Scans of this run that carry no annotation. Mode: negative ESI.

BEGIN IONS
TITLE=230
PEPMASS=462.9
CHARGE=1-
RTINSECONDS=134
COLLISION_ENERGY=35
219.0 3
220.9 3
274.9 5
372.0 2
394.8 6
402.8 8
403.8 12
404.9 100
405.9 12
415.7 3
416.7 4
END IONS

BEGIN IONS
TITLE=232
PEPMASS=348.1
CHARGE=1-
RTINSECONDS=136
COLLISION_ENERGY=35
207.0 98
208.1 3
278.8 3
290.8 30
304.0 100
305.1 6
END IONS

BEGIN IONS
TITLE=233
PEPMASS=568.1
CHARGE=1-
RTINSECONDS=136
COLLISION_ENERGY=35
207.0 17
304.1 18
347.8 100
348.8 8
430.6 3
432.7 6
482.8 3
498.4 3
499.9 6
500.8 11
508.8 3
509.5 2
521.1 4
END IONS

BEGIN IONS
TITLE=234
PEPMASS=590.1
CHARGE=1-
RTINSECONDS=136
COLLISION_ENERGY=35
207.0 52
208.2 9
304.1 93
305.1 13
348.7 9
448.9 50
449.8 16
452.7 13
496.8 15
522.8 100
531.8 55
532.7 24
542.0 22
543.1 12
END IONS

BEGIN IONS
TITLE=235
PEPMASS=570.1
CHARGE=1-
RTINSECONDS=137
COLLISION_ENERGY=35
207.1 15
208.0 4
304.0 8
305.0 3
347.8 100
348.8 31
350.0 7
416.2 3
500.8 7
501.5 4
502.6 4
510.9 3
522.9 3
526.7 5
END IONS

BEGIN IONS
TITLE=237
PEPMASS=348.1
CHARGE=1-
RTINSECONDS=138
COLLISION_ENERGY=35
207.0 100
207.9 5
278.9 4
290.8 33
304.0 98
305.1 7
END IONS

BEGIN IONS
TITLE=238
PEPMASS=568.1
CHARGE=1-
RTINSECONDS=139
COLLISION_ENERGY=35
206.9 22
304.1 16
305.0 2
322.9 5
325.0 3
347.8 100
348.9 3
432.8 3
498.8 3
499.7 2
500.7 4
521.0 7
521.8 6
522.8 3
END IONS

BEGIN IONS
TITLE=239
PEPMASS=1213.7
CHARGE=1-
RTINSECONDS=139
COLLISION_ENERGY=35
596.6 20
873.2 62
977.6 43
1008.1 39
1028.4 16
1031.6 25
1076.5 51
1119.4 91
1153.7 45
1165.6 25
1167.1 100
1168.4 23
1194.4 21
1198.5 28
END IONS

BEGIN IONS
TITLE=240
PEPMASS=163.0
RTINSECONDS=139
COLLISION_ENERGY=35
95.0 8
102.2 1
106.7 2
112.8 1
118.9 19
121.1 3
125.0 22
125.9 8
126.9 17
135.8 1
162.8 100
END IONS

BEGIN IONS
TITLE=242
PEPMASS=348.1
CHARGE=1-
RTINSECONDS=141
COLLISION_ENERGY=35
206.9 100
208.0 3
278.9 4
290.9 31
304.0 99
305.1 4
END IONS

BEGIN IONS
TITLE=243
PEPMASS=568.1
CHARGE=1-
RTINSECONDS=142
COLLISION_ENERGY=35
207.0 18
219.0 3
304.0 17
347.9 100
348.8 3
432.6 6
498.7 3
499.9 3
500.6 5
511.0 3
521.9 6
523.8 2
549.0 2
END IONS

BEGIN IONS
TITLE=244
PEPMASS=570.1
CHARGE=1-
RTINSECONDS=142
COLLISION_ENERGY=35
207.0 27
304.1 26
305.2 8
347.8 100
348.8 43
349.7 7
484.7 5
500.7 17
501.5 8
502.5 8
511.0 10
522.8 11
523.8 9
552.0 5
END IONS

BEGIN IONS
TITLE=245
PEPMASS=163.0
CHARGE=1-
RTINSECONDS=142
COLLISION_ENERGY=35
90.8 2
95.0 5
119.1 14
124.9 30
126.0 10
127.0 46
132.2 2
134.8 3
143.0 2
144.1 3
146.3 3
162.9 100
END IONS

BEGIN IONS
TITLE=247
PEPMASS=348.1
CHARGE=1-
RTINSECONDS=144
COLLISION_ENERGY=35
207.0 100
208.2 4
278.8 3
290.9 35
304.1 95
305.0 6
END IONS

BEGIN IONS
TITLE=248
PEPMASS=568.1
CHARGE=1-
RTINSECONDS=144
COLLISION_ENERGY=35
207.0 23
208.0 3
218.9 8
304.1 21
347.8 100
349.0 3
415.9 2
432.8 2
464.7 2
498.8 7
500.6 5
520.8 12
521.8 7
548.8 2
END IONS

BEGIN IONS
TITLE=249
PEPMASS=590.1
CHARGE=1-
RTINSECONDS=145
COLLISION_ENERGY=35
207.0 73
304.0 100
305.3 9
448.8 64
449.8 35
454.5 9
497.9 11
520.5 12
522.0 29
522.9 89
531.9 91
533.0 23
542.5 20
544.7 11
END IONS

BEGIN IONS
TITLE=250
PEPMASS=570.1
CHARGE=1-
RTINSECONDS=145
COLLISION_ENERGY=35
206.9 18
209.1 3
304.1 13
347.9 100
348.8 37
349.8 8
432.7 6
500.5 9
501.5 3
502.7 10
510.8 3
522.6 9
523.7 4
524.5 3
END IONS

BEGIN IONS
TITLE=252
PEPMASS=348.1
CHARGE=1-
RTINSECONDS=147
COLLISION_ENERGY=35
207.0 99
208.1 3
278.8 4
290.9 31
304.0 100
305.1 6
END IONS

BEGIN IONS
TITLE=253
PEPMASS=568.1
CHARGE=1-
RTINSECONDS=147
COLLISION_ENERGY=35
207.1 16
218.9 3
304.0 18
347.8 100
348.5 2
349.1 7
420.9 2
498.3 4
499.0 2
499.8 8
508.7 4
520.9 3
521.7 6
522.8 5
END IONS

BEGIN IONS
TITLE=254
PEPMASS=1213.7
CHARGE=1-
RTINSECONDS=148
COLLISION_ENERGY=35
524.8 16
527.1 30
668.1 20
691.6 38
711.0 78
952.1 34
1004.1 36
1133.0 19
1143.3 17
1166.8 42
1175.3 100
1196.2 34
END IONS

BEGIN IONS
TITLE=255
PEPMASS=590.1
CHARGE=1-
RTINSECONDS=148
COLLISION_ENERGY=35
207.1 71
304.0 82
448.8 100
449.8 16
452.7 20
496.9 9
520.7 41
522.8 72
531.8 83
533.0 20
541.9 9
542.8 17
543.9 12
571.2 9
END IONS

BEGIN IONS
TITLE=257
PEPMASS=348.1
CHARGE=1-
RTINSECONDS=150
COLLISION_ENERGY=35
207.0 94
208.1 4
278.8 4
290.9 32
304.0 100
305.0 7
END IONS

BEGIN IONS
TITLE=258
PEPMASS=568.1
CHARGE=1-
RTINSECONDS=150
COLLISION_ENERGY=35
207.0 18
218.8 8
304.0 17
322.8 3
347.3 5
348.0 100
349.1 3
484.5 3
498.6 3
499.8 3
500.7 4
521.2 7
521.9 5
522.7 2
END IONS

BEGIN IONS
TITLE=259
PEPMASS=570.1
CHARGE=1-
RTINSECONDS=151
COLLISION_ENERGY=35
207.0 16
304.1 23
325.0 4
347.8 100
348.8 41
349.9 7
433.8 4
500.7 22
502.6 12
510.8 11
512.8 5
522.8 7
523.6 10
524.8 6
END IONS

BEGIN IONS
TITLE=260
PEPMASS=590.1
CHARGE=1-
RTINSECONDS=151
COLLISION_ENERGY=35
207.0 55
304.2 60
305.2 19
448.9 100
462.9 12
496.8 22
520.8 15
522.1 43
522.8 97
531.9 76
533.0 35
542.8 11
543.8 16
544.6 20
END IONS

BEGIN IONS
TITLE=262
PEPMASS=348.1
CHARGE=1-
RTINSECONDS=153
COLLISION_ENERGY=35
207.0 94
208.0 4
278.8 4
290.8 31
304.0 100
305.1 5
END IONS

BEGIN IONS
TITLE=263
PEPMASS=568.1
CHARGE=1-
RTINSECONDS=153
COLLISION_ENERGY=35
207.1 19
219.0 9
304.1 14
347.9 100
348.9 5
499.0 4
499.9 3
500.6 3
508.9 3
510.8 6
520.8 3
521.8 4
522.7 4
548.5 3
END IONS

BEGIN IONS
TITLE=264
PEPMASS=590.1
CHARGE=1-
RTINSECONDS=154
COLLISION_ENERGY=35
206.9 56
208.0 13
304.1 83
305.1 27
448.9 100
452.9 21
463.8 11
473.3 12
496.8 18
509.0 14
520.7 18
522.1 35
522.9 85
532.0 94
END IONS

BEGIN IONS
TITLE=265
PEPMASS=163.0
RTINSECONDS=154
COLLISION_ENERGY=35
105.9 2
118.9 24
119.9 4
121.3 2
122.0 2
124.9 29
126.9 40
134.9 8
137.0 2
162.9 100
END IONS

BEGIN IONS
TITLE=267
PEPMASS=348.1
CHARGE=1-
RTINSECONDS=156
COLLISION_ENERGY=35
207.0 100
208.1 6
278.8 4
290.9 31
304.0 100
305.1 9
END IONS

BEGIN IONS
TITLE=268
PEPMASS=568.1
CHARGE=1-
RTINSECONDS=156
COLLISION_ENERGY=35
207.1 20
219.0 4
304.2 18
322.9 5
347.9 100
349.0 3
430.9 2
498.7 4
499.8 3
500.7 8
520.4 3
522.0 4
END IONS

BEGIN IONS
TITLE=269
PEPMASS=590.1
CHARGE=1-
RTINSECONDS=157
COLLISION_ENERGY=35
207.0 56
304.0 71
304.9 15
448.9 100
449.9 8
464.7 10
520.6 10
522.8 83
531.0 7
531.9 50
533.0 16
542.6 16
543.8 20
573.0 7
END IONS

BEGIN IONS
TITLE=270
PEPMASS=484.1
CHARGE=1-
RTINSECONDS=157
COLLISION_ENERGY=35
294.1 7
348.7 14
369.9 2
394.9 2
414.7 8
415.9 78
416.8 54
424.8 4
436.7 8
437.8 100
438.9 20
464.6 4
END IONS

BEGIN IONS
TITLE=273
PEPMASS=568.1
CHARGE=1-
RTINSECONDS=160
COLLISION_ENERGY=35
207.0 17
218.8 5
304.1 17
347.9 100
348.8 3
432.5 2
433.2 3
500.6 7
521.8 5
END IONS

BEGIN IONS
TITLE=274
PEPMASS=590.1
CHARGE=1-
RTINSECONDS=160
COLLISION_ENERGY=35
207.0 83
243.1 12
304.0 57
305.1 15
448.9 100
449.9 19
452.7 8
520.6 19
522.0 7
522.8 99
531.9 71
541.9 10
542.7 11
543.7 14
END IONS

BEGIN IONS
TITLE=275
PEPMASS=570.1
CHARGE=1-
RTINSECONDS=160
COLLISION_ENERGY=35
207.0 22
208.0 5
304.1 12
305.1 9
347.8 100
349.0 31
349.8 10
500.4 6
502.6 17
511.1 3
512.0 3
523.5 6
524.4 5
550.5 4
END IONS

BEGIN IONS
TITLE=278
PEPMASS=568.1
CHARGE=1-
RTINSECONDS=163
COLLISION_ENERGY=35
207.0 17
218.9 3
303.9 15
347.9 100
349.1 2
432.8 4
498.8 3
500.8 7
508.9 3
510.7 3
521.8 4
522.6 2
523.6 2
548.7 3
END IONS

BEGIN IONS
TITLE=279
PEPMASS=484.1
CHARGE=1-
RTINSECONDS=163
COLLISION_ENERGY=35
294.1 3
348.2 9
349.0 9
414.8 6
415.9 76
416.8 46
437.9 100
439.0 20
END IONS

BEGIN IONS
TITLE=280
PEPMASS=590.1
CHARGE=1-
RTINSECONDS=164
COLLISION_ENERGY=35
207.0 100
304.0 68
305.1 14
448.8 79
450.0 14
462.8 11
521.7 17
522.8 85
523.8 9
531.9 70
533.0 12
542.5 23
544.2 12
570.7 12
END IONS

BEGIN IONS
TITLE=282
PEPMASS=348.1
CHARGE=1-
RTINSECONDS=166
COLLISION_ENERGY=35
207.0 100
208.1 4
278.9 3
290.8 33
304.0 99
305.1 6
END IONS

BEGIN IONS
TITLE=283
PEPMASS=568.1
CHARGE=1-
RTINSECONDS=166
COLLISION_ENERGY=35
207.0 20
304.0 29
324.9 2
347.8 100
348.4 4
379.8 2
432.7 4
498.5 4
499.8 3
500.8 9
511.0 3
520.5 4
521.8 5
522.7 6
END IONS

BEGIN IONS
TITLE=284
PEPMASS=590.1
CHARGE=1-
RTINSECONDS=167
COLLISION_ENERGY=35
207.0 42
304.1 69
369.8 13
449.0 100
449.8 11
452.9 9
454.6 10
496.7 18
522.0 32
522.9 66
531.9 81
542.5 25
543.9 12
545.5 9
END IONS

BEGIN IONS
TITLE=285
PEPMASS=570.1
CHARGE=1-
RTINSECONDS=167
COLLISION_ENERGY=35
207.1 17
208.0 5
220.9 5
304.1 9
347.8 100
348.9 29
349.9 5
432.8 7
434.9 5
500.5 9
501.2 6
502.6 14
522.6 6
550.5 6
END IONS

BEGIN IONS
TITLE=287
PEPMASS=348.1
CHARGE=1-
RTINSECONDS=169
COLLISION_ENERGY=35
207.0 100
208.1 5
279.0 3
290.9 33
304.0 99
305.1 6
END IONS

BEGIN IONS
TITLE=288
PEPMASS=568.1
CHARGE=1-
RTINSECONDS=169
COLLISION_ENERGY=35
207.0 27
304.1 14
347.3 15
348.0 100
348.9 5
430.9 6
463.5 4
498.7 6
499.9 5
500.8 9
520.7 3
521.8 6
522.8 9
524.1 3
END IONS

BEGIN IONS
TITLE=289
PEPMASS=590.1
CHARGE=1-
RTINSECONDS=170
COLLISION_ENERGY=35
207.1 55
304.0 90
305.1 11
404.9 10
449.0 100
450.0 15
452.2 10
452.9 8
496.8 14
520.7 34
521.7 26
522.8 70
531.3 15
531.9 45
END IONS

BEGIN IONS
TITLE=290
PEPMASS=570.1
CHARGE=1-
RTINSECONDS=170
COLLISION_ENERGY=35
207.0 22
207.9 4
221.0 4
304.1 16
347.9 100
349.0 42
349.8 13
433.1 8
500.0 4
500.8 9
501.9 4
502.7 12
524.0 6
524.9 4
END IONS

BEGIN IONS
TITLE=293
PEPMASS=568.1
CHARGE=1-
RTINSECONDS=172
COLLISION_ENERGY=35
206.9 19
304.0 20
324.9 3
347.8 100
349.0 3
433.1 2
497.9 2
499.0 3
500.8 8
508.7 3
510.7 3
521.9 8
522.9 4
547.9 2
END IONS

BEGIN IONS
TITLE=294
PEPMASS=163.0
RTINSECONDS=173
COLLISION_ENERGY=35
66.0 2
92.1 2
101.1 4
103.2 3
116.7 2
117.8 2
118.8 9
120.0 2
122.1 2
125.0 17
125.9 14
126.9 23
135.7 5
163.0 100
END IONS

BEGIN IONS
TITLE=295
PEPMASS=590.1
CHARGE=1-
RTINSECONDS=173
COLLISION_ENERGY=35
207.1 57
208.1 14
304.1 89
448.9 79
449.7 22
452.8 12
497.0 10
520.0 17
521.2 15
522.8 59
532.0 100
544.3 20
571.5 23
572.7 10
END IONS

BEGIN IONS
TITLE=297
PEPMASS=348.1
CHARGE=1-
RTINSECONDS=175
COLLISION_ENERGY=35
207.0 100
208.1 4
278.9 3
290.8 33
304.0 95
305.0 8
END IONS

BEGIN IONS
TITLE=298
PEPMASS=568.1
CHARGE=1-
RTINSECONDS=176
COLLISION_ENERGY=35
206.9 27
218.9 4
304.2 12
324.9 3
347.8 100
348.9 3
430.9 2
431.8 3
484.3 3
498.6 2
499.7 2
521.2 6
522.7 5
559.6 2
END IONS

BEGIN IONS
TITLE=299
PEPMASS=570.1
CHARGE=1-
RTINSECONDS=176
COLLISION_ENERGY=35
207.1 24
220.8 7
304.0 15
305.1 7
347.8 100
348.9 35
350.0 7
432.7 6
500.7 12
502.8 10
511.7 4
522.9 4
552.0 7
552.7 4
END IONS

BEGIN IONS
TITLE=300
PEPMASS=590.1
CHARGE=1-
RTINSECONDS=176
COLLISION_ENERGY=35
207.0 56
304.2 100
449.0 83
449.9 11
496.7 9
520.4 12
521.8 15
522.8 86
531.9 57
532.9 19
542.7 10
544.1 23
544.9 11
571.7 8
END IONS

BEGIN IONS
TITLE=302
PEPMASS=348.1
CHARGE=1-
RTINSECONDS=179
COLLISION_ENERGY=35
207.0 100
208.1 4
278.9 4
290.9 34
304.0 98
305.1 6
END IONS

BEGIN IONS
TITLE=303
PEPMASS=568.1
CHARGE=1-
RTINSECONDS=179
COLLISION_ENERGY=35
207.1 23
207.9 3
218.7 4
304.0 27
305.2 4
347.7 100
349.0 4
387.6 3
500.3 10
501.0 3
502.8 3
521.0 7
521.9 6
522.8 4
END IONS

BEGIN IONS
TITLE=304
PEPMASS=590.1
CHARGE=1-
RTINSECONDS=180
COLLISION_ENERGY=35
207.1 60
304.1 93
305.2 14
448.9 100
449.9 19
452.8 18
496.8 14
520.6 22
522.7 96
532.0 84
533.0 28
542.0 17
543.8 17
572.3 11
END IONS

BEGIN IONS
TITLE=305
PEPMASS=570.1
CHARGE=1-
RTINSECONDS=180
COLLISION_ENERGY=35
207.1 13
304.1 12
306.1 3
347.8 100
348.9 35
349.9 9
433.3 3
434.4 4
500.7 8
501.7 5
502.6 10
511.0 2
522.9 3
524.8 5
END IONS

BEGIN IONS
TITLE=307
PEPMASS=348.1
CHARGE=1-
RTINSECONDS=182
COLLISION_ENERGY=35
207.0 97
208.1 3
278.9 4
290.8 33
304.0 100
305.1 6
END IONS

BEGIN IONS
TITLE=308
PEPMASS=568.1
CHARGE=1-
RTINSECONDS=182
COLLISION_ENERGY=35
207.1 26
219.0 3
304.1 17
347.9 100
430.9 3
498.3 3
499.9 3
500.6 7
510.9 2
520.8 4
521.9 8
522.8 2
525.0 3
539.0 3
END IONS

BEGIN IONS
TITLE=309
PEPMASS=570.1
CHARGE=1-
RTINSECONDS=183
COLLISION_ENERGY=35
207.0 16
304.0 9
305.3 4
306.0 5
347.8 100
348.8 27
350.0 11
356.8 3
432.9 7
500.9 9
501.6 4
510.3 4
521.6 3
522.9 7
END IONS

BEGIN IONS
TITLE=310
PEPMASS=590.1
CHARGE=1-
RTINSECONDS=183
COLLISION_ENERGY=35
207.1 50
304.0 54
305.1 15
448.9 73
450.0 17
452.9 23
519.7 10
520.8 27
521.9 13
522.9 100
531.8 80
532.9 17
542.7 17
544.0 17
END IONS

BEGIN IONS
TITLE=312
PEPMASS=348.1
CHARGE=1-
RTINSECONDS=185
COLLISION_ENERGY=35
206.9 100
207.9 5
278.8 5
290.8 30
304.0 97
305.1 4
END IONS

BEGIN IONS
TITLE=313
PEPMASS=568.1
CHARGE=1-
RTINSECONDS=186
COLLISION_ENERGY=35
207.1 23
219.1 2
304.0 16
347.9 100
432.4 3
482.6 3
498.7 3
500.6 5
508.7 2
521.7 4
END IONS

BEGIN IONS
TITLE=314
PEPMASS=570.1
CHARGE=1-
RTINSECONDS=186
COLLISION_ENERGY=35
207.0 27
208.1 6
304.0 12
305.1 8
306.0 5
347.9 100
348.9 35
349.9 10
432.7 4
500.8 16
522.2 5
523.1 4
523.9 5
551.7 4
END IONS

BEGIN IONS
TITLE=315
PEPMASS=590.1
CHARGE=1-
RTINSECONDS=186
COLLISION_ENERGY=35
207.1 60
304.1 100
305.0 26
448.9 87
450.0 12
452.8 28
520.8 43
522.3 41
523.0 72
531.8 88
532.9 23
543.6 20
570.7 13
571.8 15
END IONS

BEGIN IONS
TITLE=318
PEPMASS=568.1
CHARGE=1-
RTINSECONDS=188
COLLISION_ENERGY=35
207.1 15
219.0 2
303.9 15
347.9 100
432.9 4
441.1 2
484.5 2
498.7 5
500.6 6
508.3 4
520.8 3
521.8 6
522.9 3
549.7 2
END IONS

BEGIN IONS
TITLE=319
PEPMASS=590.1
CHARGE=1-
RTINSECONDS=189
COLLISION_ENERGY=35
172.9 11
207.0 45
304.0 34
448.8 100
449.9 20
463.0 8
496.6 22
520.6 24
522.7 73
532.0 53
533.1 11
541.4 8
542.7 13
544.7 15
END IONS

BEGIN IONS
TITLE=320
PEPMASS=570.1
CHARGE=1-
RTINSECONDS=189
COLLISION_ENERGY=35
207.1 27
220.8 3
304.0 12
329.2 4
347.8 100
348.9 51
349.9 7
432.6 4
433.7 4
500.6 13
502.5 4
503.2 5
510.8 4
523.6 6
END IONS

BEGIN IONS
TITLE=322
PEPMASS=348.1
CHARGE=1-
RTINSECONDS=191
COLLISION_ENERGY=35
207.0 92
208.1 3
278.9 3
290.8 30
304.0 100
305.1 7
END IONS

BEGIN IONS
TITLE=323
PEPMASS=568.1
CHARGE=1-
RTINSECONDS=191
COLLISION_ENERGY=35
207.0 13
218.8 3
304.1 14
347.9 100
484.7 3
498.6 2
499.6 6
500.7 7
510.9 5
520.8 2
521.9 11
522.7 2
548.8 2
END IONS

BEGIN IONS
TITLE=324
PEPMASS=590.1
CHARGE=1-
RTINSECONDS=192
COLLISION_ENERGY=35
207.0 87
304.1 100
305.0 24
448.9 78
449.9 34
462.7 15
520.8 29
522.8 94
532.0 57
542.8 20
543.9 17
544.9 15
545.8 12
571.1 12
END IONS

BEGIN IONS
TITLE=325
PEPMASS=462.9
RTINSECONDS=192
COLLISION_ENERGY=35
161.0 5
163.0 2
218.9 4
220.8 3
372.0 4
378.6 2
394.9 3
403.9 22
404.7 100
405.8 14
415.8 8
416.8 4
417.7 3
END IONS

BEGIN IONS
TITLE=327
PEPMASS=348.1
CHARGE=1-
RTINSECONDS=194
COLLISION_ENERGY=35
206.9 100
208.0 4
279.0 4
290.9 29
304.1 97
305.1 4
END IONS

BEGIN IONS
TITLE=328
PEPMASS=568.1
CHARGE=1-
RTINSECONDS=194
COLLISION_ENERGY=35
207.0 29
208.1 2
218.9 7
304.1 14
324.8 2
347.8 100
348.7 4
432.6 4
454.5 3
500.4 9
520.8 4
521.7 9
522.7 14
END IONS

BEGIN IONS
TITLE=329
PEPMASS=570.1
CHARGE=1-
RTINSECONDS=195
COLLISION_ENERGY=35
207.0 22
304.1 17
305.1 5
347.9 100
348.9 38
349.9 6
434.6 5
500.3 3
500.9 12
502.1 8
502.9 13
511.8 4
523.0 8
523.9 3
END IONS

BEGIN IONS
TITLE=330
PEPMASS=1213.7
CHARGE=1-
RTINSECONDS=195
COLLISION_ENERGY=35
833.9 23
914.1 34
931.8 21
945.5 22
1040.1 86
1042.4 23
1082.7 27
1120.7 51
1121.6 20
1144.8 42
1165.2 56
1166.2 60
1167.5 36
1173.2 100
END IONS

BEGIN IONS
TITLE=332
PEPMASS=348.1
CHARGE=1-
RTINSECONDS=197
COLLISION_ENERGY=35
207.0 95
208.0 5
278.9 3
290.9 31
304.0 100
305.1 7
END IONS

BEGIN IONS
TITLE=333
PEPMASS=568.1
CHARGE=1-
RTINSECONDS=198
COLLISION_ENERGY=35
207.0 22
219.0 5
304.3 13
347.9 100
349.0 5
416.0 4
498.4 4
500.8 9
508.8 4
510.7 8
520.8 4
521.7 7
522.4 5
523.2 3
END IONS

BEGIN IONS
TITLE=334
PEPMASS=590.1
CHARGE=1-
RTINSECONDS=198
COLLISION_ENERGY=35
207.0 49
304.1 79
305.2 18
448.9 89
450.0 17
452.7 10
454.8 9
519.8 17
520.8 15
522.9 100
531.9 74
533.0 11
543.9 15
571.7 13
END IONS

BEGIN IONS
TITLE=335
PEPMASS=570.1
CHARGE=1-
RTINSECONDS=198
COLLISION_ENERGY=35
206.9 24
208.0 7
220.9 7
304.1 24
305.0 4
347.9 100
348.9 40
350.0 15
432.7 6
500.7 11
502.8 8
522.8 12
523.9 5
524.8 6
END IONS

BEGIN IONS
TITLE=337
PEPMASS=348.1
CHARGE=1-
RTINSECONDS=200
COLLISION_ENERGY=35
207.0 96
208.0 5
278.9 4
290.9 33
304.0 100
305.1 9
END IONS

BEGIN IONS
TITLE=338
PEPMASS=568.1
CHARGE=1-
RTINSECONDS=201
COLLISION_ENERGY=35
207.1 22
219.0 8
304.1 17
347.3 6
348.0 100
484.9 2
498.6 7
499.7 4
500.6 5
510.6 5
521.0 5
522.2 2
522.8 3
548.3 2
END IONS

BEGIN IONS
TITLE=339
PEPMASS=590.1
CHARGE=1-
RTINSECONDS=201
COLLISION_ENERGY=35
207.1 58
208.3 8
304.0 66
449.0 100
450.1 31
462.8 9
511.1 7
522.8 62
531.3 9
531.9 78
533.0 24
542.0 10
542.9 26
543.9 22
END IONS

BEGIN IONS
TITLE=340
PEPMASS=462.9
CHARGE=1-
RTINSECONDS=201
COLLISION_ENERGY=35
162.9 3
218.9 5
220.7 7
394.0 3
394.9 4
404.7 100
405.7 14
415.8 8
418.0 3
419.7 3
END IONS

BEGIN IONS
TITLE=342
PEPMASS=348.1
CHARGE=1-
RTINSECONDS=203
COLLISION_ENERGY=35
207.0 99
208.0 5
279.0 3
290.9 31
304.1 100
305.2 6
END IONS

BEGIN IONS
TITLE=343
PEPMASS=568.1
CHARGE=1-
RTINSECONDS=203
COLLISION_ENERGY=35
207.0 19
218.9 9
304.0 13
323.0 2
347.8 100
348.7 3
432.1 3
432.7 4
498.8 4
499.9 5
501.0 6
508.6 4
520.8 8
521.8 3
END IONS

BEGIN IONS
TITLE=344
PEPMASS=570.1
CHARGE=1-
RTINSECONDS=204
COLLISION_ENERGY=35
207.1 18
208.0 8
304.2 8
305.0 4
347.8 100
348.8 28
349.9 10
434.9 4
500.5 6
502.7 13
512.7 3
513.4 4
523.8 4
525.5 4
END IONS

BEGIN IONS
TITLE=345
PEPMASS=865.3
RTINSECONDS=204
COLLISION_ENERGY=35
321.8 16
422.7 6
465.8 8
506.8 17
524.8 33
526.0 11
608.2 7
622.8 6
628.8 13
668.1 90
669.0 28
710.1 100
711.0 14
817.5 16
END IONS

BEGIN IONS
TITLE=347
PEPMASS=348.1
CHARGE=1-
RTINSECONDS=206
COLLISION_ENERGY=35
207.0 100
208.1 3
278.8 3
290.8 30
303.9 100
305.1 7
END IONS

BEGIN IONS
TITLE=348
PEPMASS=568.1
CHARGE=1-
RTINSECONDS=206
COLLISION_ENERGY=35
207.1 20
218.9 4
304.0 26
347.9 100
432.6 4
483.9 3
499.0 3
499.9 3
500.6 4
511.1 4
520.7 3
521.9 3
549.4 5
END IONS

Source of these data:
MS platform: Thermo Scientific LTQ FT
